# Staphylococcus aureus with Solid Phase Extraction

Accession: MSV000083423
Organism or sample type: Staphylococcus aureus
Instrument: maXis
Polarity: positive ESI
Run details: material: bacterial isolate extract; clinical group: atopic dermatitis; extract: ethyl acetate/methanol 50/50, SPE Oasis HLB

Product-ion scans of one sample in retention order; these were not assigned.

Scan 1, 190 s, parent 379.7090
102.0581  34 / 118.0860  100 / 171.1123  55 / 199.1029  20 / 217.1340  60 / 227.1038  48 / 245.1250  68 / 247.1445  21 / 326.1776  34 / 344.1754  37

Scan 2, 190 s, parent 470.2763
217.1340  15 / 229.1540  100 / 230.1601  10 / 245.1294  8 / 263.1323  9 / 294.1840  6 / 302.1584  7 / 336.2083  7 / 376.2197  7 / 470.2714  12

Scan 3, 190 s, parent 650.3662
213.0787  13 / 230.1135  100 / 266.1316  13 / 323.1703  48 / 331.1619  20 / 339.2032  15 / 341.1891  12 / 428.2097  39 / 429.2003  17 / 468.2412  16

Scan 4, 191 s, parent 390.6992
116.0694  16 / 143.1259  27 / 171.1133  100 / 183.1096  15 / 227.1051  15 / 245.1308  14 / 271.1587  11 / 310.1537  14 / 344.1681  12 / 366.1622  17

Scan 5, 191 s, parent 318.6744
116.0702  100 / 120.0838  11 / 136.0767  25 / 183.1400  15 / 233.1184  16 / 233.1721  14 / 261.1236  34 / 261.1644  18 / 262.1352  10 / 274.0859  12

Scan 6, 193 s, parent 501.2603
133.0616  3 / 156.0865  3 / 173.1283  4 / 213.0888  7 / 230.1148  100 / 231.1183  13 / 240.1730  3 / 252.1347  3 / 261.1276  4 / 337.2250  7

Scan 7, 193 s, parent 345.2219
110.0714  21 / 116.0713  100 / 117.0727  9 / 166.0612  28 / 223.1497  32 / 229.1574  64 / 233.1233  14 / 234.1223  23 / 251.1499  77 / 252.1508  10

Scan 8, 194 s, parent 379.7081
118.0878  65 / 143.1203  21 / 171.1176  34 / 199.1073  42 / 217.1290  100 / 227.1077  60 / 229.1193  29 / 229.1579  20 / 245.1295  34 / 344.1713  34

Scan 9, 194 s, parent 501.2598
136.0760  3 / 173.1282  3 / 183.1508  5 / 213.0874  6 / 215.1369  5 / 217.1326  3 / 230.1132  100 / 231.1162  15 / 301.1890  3 / 337.2223  4

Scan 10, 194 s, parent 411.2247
169.1284  100 / 195.0795  47 / 197.1224  51 / 213.0977  25 / 215.1320  24 / 241.0849  70 / 272.1591  68 / 338.1349  75 / 367.2375  65 / 409.2168  29

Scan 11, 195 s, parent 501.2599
173.1319  8 / 201.1186  9 / 213.0861  7 / 215.1380  20 / 226.1208  5 / 230.1140  100 / 231.1165  12 / 337.2245  5 / 340.1618  6 / 408.1934  6

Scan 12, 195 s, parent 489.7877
173.1288  23 / 201.1262  11 / 226.1195  30 / 229.1523  46 / 230.1634  12 / 278.1099  7 / 326.2070  100 / 327.2068  15 / 340.1599  28 / 453.2449  25

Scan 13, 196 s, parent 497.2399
116.0714  100 / 117.0708  7 / 136.0738  8 / 230.0771  15 / 230.1167  11 / 233.1294  9 / 247.1072  8 / 279.1356  7 / 358.1374  12 / 376.1948  13

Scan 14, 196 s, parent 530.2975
127.0859  15 / 155.0841  16 / 173.1273  5 / 211.1427  5 / 229.1548  100 / 230.1555  12 / 284.1376  11 / 302.1471  7 / 376.2193  10 / 530.3021  60

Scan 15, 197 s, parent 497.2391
116.0703  100 / 136.0745  17 / 185.0548  8 / 230.0811  10 / 233.1261  9 / 248.1451  6 / 261.1269  10 / 279.1446  9 / 358.1329  7 / 376.1930  13

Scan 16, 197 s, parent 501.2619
116.0712  28 / 173.1269  42 / 183.1521  22 / 201.1216  18 / 211.1473  20 / 215.1394  69 / 230.1125  100 / 231.1124  18 / 357.1793  17 / 454.2426  19

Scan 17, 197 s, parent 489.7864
116.0755  11 / 173.1236  21 / 203.1033  24 / 226.1193  24 / 229.1555  58 / 230.1559  17 / 326.2074  100 / 327.2057  10 / 340.1618  10 / 341.1613  21

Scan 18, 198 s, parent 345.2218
110.0719  18 / 116.0686  9 / 178.1367  6 / 206.1290  3 / 223.1552  17 / 224.1584  8 / 229.1550  100 / 230.1590  15 / 251.1493  34 / 252.1498  3

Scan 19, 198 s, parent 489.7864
173.1300  55 / 198.1161  17 / 201.1222  21 / 212.1070  20 / 226.1141  35 / 229.1672  31 / 326.2103  100 / 327.2117  24 / 340.1704  23 / 453.2461  17

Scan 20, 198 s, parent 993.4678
215.1348  45 / 233.1323  36 / 247.1080  56 / 261.1220  76 / 340.1960  32 / 341.1085  32 / 358.1334  43 / 376.1883  100 / 525.2906  33 / 618.2810  39

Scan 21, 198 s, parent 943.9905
242.0842  16 / 267.1432  14 / 277.1036  11 / 355.0705  11 / 377.2230  11 / 428.2162  12 / 439.3027  10 / 460.1891  11 / 882.8368  14 / 943.9849  100

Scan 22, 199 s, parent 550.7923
116.0718  11 / 136.0774  6 / 213.0862  5 / 217.1349  9 / 230.1139  100 / 231.1169  7 / 235.1449  7 / 263.1372  12 / 337.2233  8 / 365.2151  5

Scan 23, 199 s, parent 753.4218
215.1403  73 / 340.1623  31 / 409.2425  15 / 426.2687  12 / 453.2510  11 / 454.2485  11 / 545.2947  12 / 653.3604  100 / 654.3580  31 / 656.3600  11

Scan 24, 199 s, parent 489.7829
106.0519  35 / 218.1453  29 / 226.1207  39 / 229.1565  58 / 235.1404  21 / 326.2055  100 / 340.1613  65 / 341.1708  23 / 342.1763  20 / 453.2455  24

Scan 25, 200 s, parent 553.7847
116.0713  9 / 183.1507  8 / 213.0867  6 / 217.1336  8 / 230.1137  100 / 231.1182  13 / 235.1448  12 / 263.1370  10 / 337.2213  12 / 365.2161  6

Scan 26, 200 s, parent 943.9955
308.2016  19 / 321.1570  11 / 415.2339  12 / 425.0113  10 / 441.9953  10 / 481.1885  14 / 718.4429  11 / 835.4235  12 / 849.5781  12 / 943.9931  100

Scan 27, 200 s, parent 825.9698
212.1407  10 / 266.8839  10 / 321.9164  13 / 337.8989  19 / 397.0287  12 / 469.9149  12 / 560.3081  12 / 693.9656  15 / 711.9577  13 / 825.9630  100

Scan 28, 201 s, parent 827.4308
229.1513  49 / 230.1118  100 / 245.1229  41 / 245.8962  45 / 285.2081  39 / 302.1244  37 / 337.2197  53 / 344.2031  40 / 365.2179  40 / 377.2159  40

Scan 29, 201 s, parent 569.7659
230.1147  43 / 235.1406  46 / 259.1141  67 / 309.1358  43 / 336.1428  58 / 441.2102  48 / 441.7151  100 / 512.7458  43 / 525.2609  49 / 569.7695  95

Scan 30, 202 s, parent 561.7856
136.0762  60 / 217.1332  79 / 230.1111  58 / 235.1451  100 / 236.1519  16 / 263.1404  86 / 359.2067  18 / 430.7178  32 / 431.2204  21 / 527.2927  26

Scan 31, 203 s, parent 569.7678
201.0855  21 / 213.0878  21 / 227.0714  20 / 230.1107  100 / 245.1252  24 / 283.0710  22 / 441.2087  22 / 441.7166  26 / 468.2516  20 / 525.2679  43

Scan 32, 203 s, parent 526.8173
116.0679  11 / 199.1466  9 / 229.1550  100 / 230.1634  17 / 284.1906  8 / 336.1998  10 / 353.2382  9 / 368.2295  10 / 393.2260  10 / 526.8161  40

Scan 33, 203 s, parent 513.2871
171.1474  16 / 199.1487  16 / 217.1356  9 / 227.1015  10 / 245.1153  100 / 246.1170  10 / 344.1883  7 / 373.1713  14 / 455.2609  18 / 456.2645  9

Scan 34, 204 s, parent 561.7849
136.0732  49 / 230.1138  57 / 235.1436  60 / 236.1463  41 / 245.1277  33 / 263.1403  100 / 357.1926  25 / 359.2083  35 / 430.7135  30 / 527.3038  54

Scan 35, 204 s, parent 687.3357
189.0836  14 / 212.1156  13 / 213.1204  12 / 217.0897  19 / 229.1539  100 / 230.1554  23 / 325.1656  11 / 440.2387  29 / 441.2480  25 / 685.3610  41

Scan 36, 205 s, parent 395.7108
120.0797  52 / 217.1330  96 / 229.1526  100 / 230.1526  35 / 233.1273  66 / 245.1180  35 / 245.1350  44 / 261.1305  57 / 262.1303  38 / 318.1455  40

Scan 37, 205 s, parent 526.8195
118.9932  14 / 155.0706  12 / 179.1328  14 / 197.1284  15 / 199.1471  27 / 228.1672  12 / 229.1529  100 / 245.1117  19 / 414.1534  13 / 480.2593  23

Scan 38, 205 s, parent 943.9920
217.1346  11 / 246.1203  12 / 252.1415  13 / 284.0977  12 / 369.9546  12 / 440.2448  17 / 500.3166  12 / 509.2841  11 / 600.2153  13 / 943.9958  100

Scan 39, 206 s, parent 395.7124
103.0506  21 / 150.0965  14 / 155.0833  20 / 217.1072  15 / 229.1558  100 / 233.1270  15 / 251.1184  16 / 261.1208  25 / 284.1315  15 / 318.1432  23

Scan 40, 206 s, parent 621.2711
227.9248  15 / 267.9442  7 / 289.9373  8 / 290.9285  7 / 331.9485  12 / 393.9648  11 / 413.9801  8 / 455.9919  7 / 540.0034  13 / 621.2727  100

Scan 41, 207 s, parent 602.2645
116.0669  32 / 217.1351  43 / 245.1228  42 / 337.2239  29 / 340.1351  42 / 360.2036  58 / 459.2308  49 / 487.2005  100 / 567.4091  29 / 602.2690  97

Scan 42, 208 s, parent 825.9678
226.1226  10 / 245.8962  9 / 265.8971  13 / 307.9329  7 / 469.9441  9 / 583.9206  8 / 585.2915  7 / 693.9439  15 / 824.4038  7 / 825.9703  100

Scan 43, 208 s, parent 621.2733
215.1358  43 / 245.9396  50 / 246.9167  49 / 269.9391  62 / 331.9566  42 / 376.1395  40 / 413.9738  38 / 455.9853  63 / 540.0059  100 / 618.4012  36

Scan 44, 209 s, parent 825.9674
183.1176  10 / 209.1375  12 / 247.8868  16 / 317.9568  11 / 330.9713  10 / 348.2019  12 / 418.9570  11 / 504.2711  11 / 581.9519  20 / 825.9713  100

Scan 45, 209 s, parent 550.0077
86.0967  40 / 133.9728  25 / 184.1517  18 / 211.1463  66 / 217.0390  18 / 229.1567  100 / 269.1560  17 / 296.1976  18 / 321.9264  20 / 447.2652  19

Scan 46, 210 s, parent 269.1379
167.1051  15 / 197.1135  14 / 210.8854  23 / 210.9470  5 / 267.2694  7 / 269.1355  100

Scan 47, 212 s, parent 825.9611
245.8925  10 / 263.8927  9 / 315.8923  8 / 337.9041  15 / 358.8925  6 / 391.1343  9 / 429.9546  8 / 469.9168  11 / 693.9551  13 / 825.9614  100

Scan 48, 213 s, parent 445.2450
136.0761  50 / 217.1333  43 / 229.1539  100 / 235.1437  100 / 245.1280  33 / 263.1387  79 / 264.1424  19 / 286.1765  34 / 383.2301  73 / 399.2026  20

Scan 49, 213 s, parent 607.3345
136.0731  5 / 183.1489  5 / 185.1646  6 / 213.0847  8 / 213.1588  12 / 230.1134  100 / 231.1166  9 / 245.1314  5 / 337.2234  17 / 594.3226  13

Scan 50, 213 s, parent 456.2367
136.0750  32 / 195.0710  11 / 217.1283  9 / 235.1453  100 / 237.1418  11 / 245.1228  16 / 263.1382  97 / 264.1464  24 / 292.1270  16 / 439.1940  35

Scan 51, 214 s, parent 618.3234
136.0708  40 / 183.1547  38 / 229.1563  100 / 230.1120  93 / 309.9466  40 / 316.1715  44 / 377.2273  41 / 393.9649  57 / 455.9838  59 / 603.3076  53

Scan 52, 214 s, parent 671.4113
116.0773  11 / 230.1043  11 / 245.1390  12 / 263.1390  11 / 264.0463  10 / 281.0984  11 / 376.2256  24 / 473.2720  100 / 474.2799  24 / 671.4202  71

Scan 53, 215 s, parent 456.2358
136.0737  100 / 235.1428  88 / 236.1531  20 / 248.1344  15 / 263.1371  53 / 383.2271  27 / 388.9778  15 / 393.1821  32 / 405.2099  21 / 440.2027  17

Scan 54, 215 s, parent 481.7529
120.0798  83 / 126.1155  13 / 217.1330  31 / 223.1051  100 / 227.1065  23 / 240.1653  15 / 268.1723  12 / 324.1900  16 / 326.1700  27 / 415.2326  17

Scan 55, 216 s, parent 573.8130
116.0685  19 / 171.1509  64 / 172.1531  18 / 199.1088  27 / 199.1423  100 / 229.1542  25 / 230.1530  28 / 261.1565  22 / 472.2933  16 / 474.7508  18

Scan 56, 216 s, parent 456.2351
136.0743  19 / 235.1460  100 / 236.1406  37 / 263.1401  69 / 264.1494  26 / 383.2285  27 / 385.1945  18 / 406.2375  19 / 439.1521  17 / 439.2015  21

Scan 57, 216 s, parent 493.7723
116.0705  100 / 155.0808  15 / 183.1500  17 / 217.1362  15 / 235.1426  38 / 245.1371  19 / 254.1563  12 / 337.2213  33 / 360.1919  20 / 365.2227  41

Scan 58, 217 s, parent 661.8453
173.1358  45 / 181.0648  29 / 200.1031  25 / 201.1223  41 / 230.1139  29 / 244.1343  100 / 245.1364  30 / 300.1875  30 / 457.1976  25 / 603.3292  27

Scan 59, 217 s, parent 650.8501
173.1270  14 / 201.1223  12 / 230.1148  100 / 231.1122  18 / 300.1942  30 / 301.1866  18 / 371.0860  13 / 463.2636  15 / 560.3092  15 / 594.3173  26

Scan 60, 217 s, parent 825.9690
186.1245  10 / 230.1176  11 / 252.9209  11 / 344.0976  10 / 693.8994  11 / 693.9347  12 / 695.9250  16 / 739.4427  11 / 823.0170  10 / 825.9634  100

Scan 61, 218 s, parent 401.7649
166.0618  15 / 173.1269  16 / 183.1495  24 / 206.1328  15 / 223.1542  14 / 229.1523  100 / 245.1944  17 / 251.1530  35 / 364.2359  24 / 380.1588  17

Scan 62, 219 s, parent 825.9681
116.0726  15 / 245.8944  40 / 254.9280  14 / 319.9381  18 / 337.2301  21 / 543.9758  19 / 581.9382  24 / 596.2119  15 / 693.9495  15 / 825.9711  100

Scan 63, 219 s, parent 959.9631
316.1657  22 / 409.1985  28 / 469.2602  22 / 523.2206  25 / 591.2654  22 / 762.3401  25 / 791.3877  22 / 825.9721  45 / 958.0562  22 / 959.9605  100

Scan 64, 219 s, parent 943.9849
204.0805  10 / 245.0642  11 / 316.1031  9 / 344.1756  11 / 376.1844  9 / 441.2457  9 / 491.2212  10 / 695.2388  10 / 712.6172  9 / 943.9906  100

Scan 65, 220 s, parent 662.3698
148.0588  9 / 181.1041  12 / 197.1321  12 / 199.1095  15 / 245.0749  10 / 245.1124  100 / 298.1725  10 / 314.1891  9 / 496.3145  14 / 580.2957  9

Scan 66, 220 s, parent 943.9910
147.0793  10 / 199.1124  12 / 314.1366  10 / 343.1371  9 / 444.2356  9 / 480.4871  11 / 594.2595  10 / 766.2801  8 / 770.4067  9 / 943.9901  100

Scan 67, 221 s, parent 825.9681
245.8957  7 / 258.9108  5 / 277.9071  6 / 315.1468  6 / 337.9016  7 / 379.9295  5 / 581.9437  6 / 693.9511  8 / 822.0094  5 / 825.9655  100

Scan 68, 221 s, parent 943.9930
120.0823  7 / 251.1487  7 / 268.1565  8 / 532.1680  7 / 563.2981  8 / 566.2006  11 / 651.2917  7 / 747.3488  7 / 819.9519  7 / 943.9933  100

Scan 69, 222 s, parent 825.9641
213.1266  7 / 215.1241  8 / 230.1089  6 / 236.9597  9 / 245.8889  15 / 265.9034  7 / 293.8946  8 / 626.2850  7 / 693.9454  15 / 825.9658  100

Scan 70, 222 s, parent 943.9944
296.1607  11 / 340.1498  11 / 440.2280  9 / 527.2761  8 / 528.3041  12 / 549.2477  14 / 552.2315  10 / 643.2103  10 / 748.2023  13 / 943.9859  100

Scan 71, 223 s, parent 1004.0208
217.1309  14 / 229.1533  13 / 230.1597  10 / 240.1719  11 / 298.1717  9 / 545.9454  10 / 691.8461  13 / 735.3588  9 / 943.9918  100 / 945.0142  15

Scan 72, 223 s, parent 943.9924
215.1347  10 / 270.1617  13 / 332.0241  12 / 354.1252  14 / 391.2041  13 / 392.2136  11 / 404.1575  10 / 551.9709  12 / 623.2167  10 / 943.9925  100

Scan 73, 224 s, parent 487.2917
166.0792  20 / 188.1398  27 / 208.1292  19 / 215.1400  36 / 219.0819  21 / 226.1051  20 / 229.1314  22 / 336.1003  24 / 441.2845  32 / 487.2973  100

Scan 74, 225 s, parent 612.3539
116.0784  26 / 171.1477  78 / 195.1111  40 / 199.1450  49 / 245.1237  46 / 247.1265  24 / 298.2097  100 / 342.1830  36 / 344.1791  91 / 395.2538  21

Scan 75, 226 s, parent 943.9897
183.1589  7 / 185.1101  11 / 186.0787  8 / 206.0511  9 / 284.1573  8 / 344.1765  9 / 345.1670  8 / 604.1898  7 / 663.2205  8 / 943.9990  100

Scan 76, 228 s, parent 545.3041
116.0748  21 / 155.0796  15 / 173.1312  15 / 201.1226  51 / 229.1529  100 / 300.1933  57 / 301.1988  22 / 365.2206  14 / 383.2278  64 / 463.2594  37

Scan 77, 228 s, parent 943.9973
143.0555  12 / 184.1052  9 / 247.1321  11 / 292.0502  16 / 296.1199  12 / 416.0539  14 / 559.3485  14 / 565.9368  12 / 848.4566  10 / 943.9969  100

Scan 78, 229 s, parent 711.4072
227.1058  36 / 229.1151  15 / 245.1252  11 / 296.1953  13 / 326.1744  10 / 342.1794  10 / 344.1823  100 / 397.2425  19 / 496.3140  22 / 497.3187  14

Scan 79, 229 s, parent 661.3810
197.1289  16 / 199.1079  17 / 227.0997  17 / 229.1165  14 / 245.1311  13 / 296.1953  15 / 344.1812  100 / 345.1845  23 / 395.2635  29 / 396.2726  12

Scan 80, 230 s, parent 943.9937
136.9895  13 / 185.0920  14 / 263.1394  12 / 267.0757  12 / 282.1855  13 / 298.0957  12 / 686.2104  12 / 802.8403  12 / 918.7780  15 / 943.9851  100

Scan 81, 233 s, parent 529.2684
86.0991  17 / 197.1510  14 / 227.1201  58 / 255.1115  100 / 256.1092  15 / 283.1020  47 / 364.1801  14 / 380.1617  77 / 381.1845  17 / 511.2498  20

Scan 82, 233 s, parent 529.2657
158.0593  14 / 227.1169  20 / 229.1559  30 / 245.1152  13 / 255.1107  100 / 283.1080  77 / 284.1031  14 / 380.1570  38 / 381.1704  21 / 511.2637  18

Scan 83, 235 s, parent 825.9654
141.0447  6 / 173.0973  6 / 191.9530  7 / 211.1472  8 / 247.9016  6 / 469.9203  9 / 581.9277  9 / 583.3040  7 / 693.9382  10 / 825.9636  100

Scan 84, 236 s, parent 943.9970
213.1084  9 / 255.1786  8 / 267.9574  8 / 312.9597  9 / 330.2170  8 / 367.1639  9 / 486.2774  8 / 711.4163  9 / 742.2227  9 / 943.9905  100

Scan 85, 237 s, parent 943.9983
245.1150  20 / 296.1842  7 / 386.3804  12 / 404.1558  7 / 423.3687  8 / 530.2538  8 / 671.3090  8 / 682.2443  10 / 940.4628  7 / 943.9989  100

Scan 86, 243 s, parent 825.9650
170.9680  11 / 230.1201  11 / 241.9083  12 / 243.8954  12 / 340.8974  11 / 412.1921  11 / 467.9341  12 / 582.9045  12 / 782.9503  13 / 825.9694  100

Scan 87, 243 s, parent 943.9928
217.1115  9 / 321.2280  8 / 344.1757  11 / 397.2455  10 / 475.1379  12 / 481.2570  10 / 673.2626  9 / 832.4348  13 / 863.0391  12 / 943.9979  100

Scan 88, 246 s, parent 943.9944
245.1232  17 / 278.1864  15 / 386.0894  14 / 453.2635  14 / 574.3287  17 / 677.9446  13 / 684.3267  17 / 801.1777  15 / 849.4225  21 / 943.9966  100

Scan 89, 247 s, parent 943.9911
155.0695  70 / 193.0640  67 / 200.1422  67 / 219.1283  100 / 243.0873  72 / 379.2158  96 / 430.1889  89 / 480.4773  81 / 749.8435  70 / 902.9800  68

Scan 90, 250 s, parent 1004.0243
155.0546  10 / 557.7576  11 / 654.3428  11 / 666.3115  11 / 725.3261  13 / 871.8757  14 / 894.4303  11 / 943.9950  100 / 944.1066  12 / 944.9890  27

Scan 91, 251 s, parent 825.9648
244.8657  10 / 254.9087  9 / 263.9020  22 / 317.6666  11 / 320.8977  12 / 340.8981  10 / 385.2304  10 / 467.9365  10 / 471.9055  12 / 825.9676  100

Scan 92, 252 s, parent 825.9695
141.0713  16 / 143.0728  11 / 245.8918  13 / 245.9277  15 / 295.0524  12 / 319.9338  12 / 467.9290  15 / 471.9209  12 / 693.9233  16 / 825.9670  100

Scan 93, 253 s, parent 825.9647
183.9034  17 / 195.0728  17 / 229.9078  24 / 337.9101  21 / 449.9063  18 / 581.9399  37 / 693.9491  42 / 695.9476  19 / 823.0147  22 / 825.9564  100

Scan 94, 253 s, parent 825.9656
245.8957  27 / 291.0422  9 / 311.2048  14 / 342.9392  10 / 378.8998  8 / 469.9268  10 / 498.1877  11 / 583.9420  8 / 693.9437  8 / 825.9669  100

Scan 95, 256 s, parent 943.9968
87.9721  12 / 258.8509  8 / 370.2159  12 / 422.9364  10 / 433.9487  9 / 453.0110  12 / 550.9310  8 / 684.0187  8 / 921.9987  8 / 943.9965  100

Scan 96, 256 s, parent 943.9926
213.1249  12 / 278.1563  8 / 565.6618  8 / 620.3815  6 / 621.9006  8 / 623.0271  6 / 728.0954  7 / 799.3871  6 / 837.3253  8 / 943.9918  100

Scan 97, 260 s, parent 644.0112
100.0512  33 / 166.0909  20 / 183.1516  21 / 203.1088  22 / 239.1680  19 / 244.1306  18 / 413.1491  27 / 414.1545  19 / 492.8953  26 / 644.0172  100

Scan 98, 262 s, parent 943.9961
174.0815  11 / 215.1448  10 / 326.2085  8 / 424.4891  8 / 513.2436  6 / 548.8947  7 / 572.7557  7 / 677.9543  6 / 773.9639  8 / 943.9940  100

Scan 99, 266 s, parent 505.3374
217.1333  17 / 337.1060  14 / 353.2373  12 / 377.0208  13 / 410.7766  17 / 505.3322  100

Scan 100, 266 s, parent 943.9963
139.0379  4 / 225.1027  4 / 257.1043  4 / 319.1855  6 / 368.8025  4 / 391.1972  5 / 489.9411  4 / 602.2085  4 / 941.4474  4 / 943.9892  100
